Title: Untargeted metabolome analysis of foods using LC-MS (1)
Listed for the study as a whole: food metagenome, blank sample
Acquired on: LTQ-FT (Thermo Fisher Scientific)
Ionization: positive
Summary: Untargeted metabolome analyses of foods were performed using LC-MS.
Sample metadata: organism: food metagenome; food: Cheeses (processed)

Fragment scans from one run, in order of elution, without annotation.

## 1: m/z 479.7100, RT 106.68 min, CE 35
strong (>30%): 389.830 434.871 435.927
medium (5-30%): 236.907 390.840 436.978 461.796
weak (<5%): 407.433

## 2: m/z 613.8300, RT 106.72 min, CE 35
strong (>30%): 523.918 568.308 577.103 583.100
medium (5-30%): 553.861

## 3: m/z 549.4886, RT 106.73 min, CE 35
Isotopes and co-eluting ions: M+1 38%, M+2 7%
strong (>30%): 387.877 505.415 506.044 507.266 509.816 519.204 536.161
medium (5-30%): 439.358 461.781 477.801 525.231 528.321 531.277 534.464

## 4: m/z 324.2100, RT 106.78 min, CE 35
strong (>30%): 268.197
medium (5-30%): 302.027 309.672

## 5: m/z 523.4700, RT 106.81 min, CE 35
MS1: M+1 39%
strong (>30%): 415.960 478.778 487.295
medium (5-30%): 211.136 239.079 416.769 433.724 448.996 450.017 469.765 477.092 479.567 495.547 505.890

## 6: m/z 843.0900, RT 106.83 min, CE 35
strong (>30%): 713.639 805.506 806.183 811.304
medium (5-30%): 245.954 490.299 561.687 673.661 714.940 752.942 753.875 798.897 813.826 814.650

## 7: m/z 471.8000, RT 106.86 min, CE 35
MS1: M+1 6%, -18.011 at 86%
strong (>30%): 290.194 366.698 390.025 409.853 418.707 434.263 445.003 451.245 451.870 453.678 454.284 457.385 458.249
medium (5-30%): 430.431

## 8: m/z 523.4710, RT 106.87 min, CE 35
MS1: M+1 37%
strong (>30%): 417.764 477.821 478.828 486.291 513.756
medium (5-30%): 238.846 422.943 449.854 451.722 480.793 495.924 497.465 501.123 517.121

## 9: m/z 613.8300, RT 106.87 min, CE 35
strong (>30%): 523.655 540.603 593.108

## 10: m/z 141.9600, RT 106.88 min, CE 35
strong (>30%): 97.859

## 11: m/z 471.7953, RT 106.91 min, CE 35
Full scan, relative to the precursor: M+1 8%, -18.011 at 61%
strong (>30%): 342.444 427.550
medium (5-30%): 399.889 430.575 443.742 453.783

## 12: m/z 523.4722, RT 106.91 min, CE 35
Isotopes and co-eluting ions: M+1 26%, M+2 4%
strong (>30%): 183.223 449.493 464.432 478.765 496.572 497.864 508.778
medium (5-30%): 437.812 479.864 485.764

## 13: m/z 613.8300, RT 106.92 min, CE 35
strong (>30%): 458.454 523.662 541.567
medium (5-30%): 451.187 531.004 590.318

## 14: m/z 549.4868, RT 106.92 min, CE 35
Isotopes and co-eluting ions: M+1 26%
strong (>30%): 459.699 461.040 522.245 526.499 536.959
medium (5-30%): 492.198 508.967

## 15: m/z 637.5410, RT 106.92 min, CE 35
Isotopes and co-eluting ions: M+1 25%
strong (>30%): 355.131 478.437 521.433 549.551 576.798 609.793 628.822
medium (5-30%): 386.853 574.231 593.469

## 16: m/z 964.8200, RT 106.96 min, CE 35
strong (>30%): 544.706 773.655 833.711 872.320 936.730
medium (5-30%): 263.934 835.645

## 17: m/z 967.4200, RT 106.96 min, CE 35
strong (>30%): 321.131
medium (5-30%): 914.273

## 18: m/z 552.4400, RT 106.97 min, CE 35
strong (>30%): 312.099 463.079 477.760 487.830 507.816 516.002
medium (5-30%): 379.970 451.482

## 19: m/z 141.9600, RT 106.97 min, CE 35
strong (>30%): 97.912
weak (<5%): 113.815

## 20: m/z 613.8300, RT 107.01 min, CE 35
strong (>30%): 523.882 577.628 602.329
medium (5-30%): 322.345 371.136 427.379 495.854 539.934 545.377 549.628 568.021

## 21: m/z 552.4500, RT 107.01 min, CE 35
strong (>30%): 527.514 543.208
medium (5-30%): 418.378 459.006 531.824 535.640
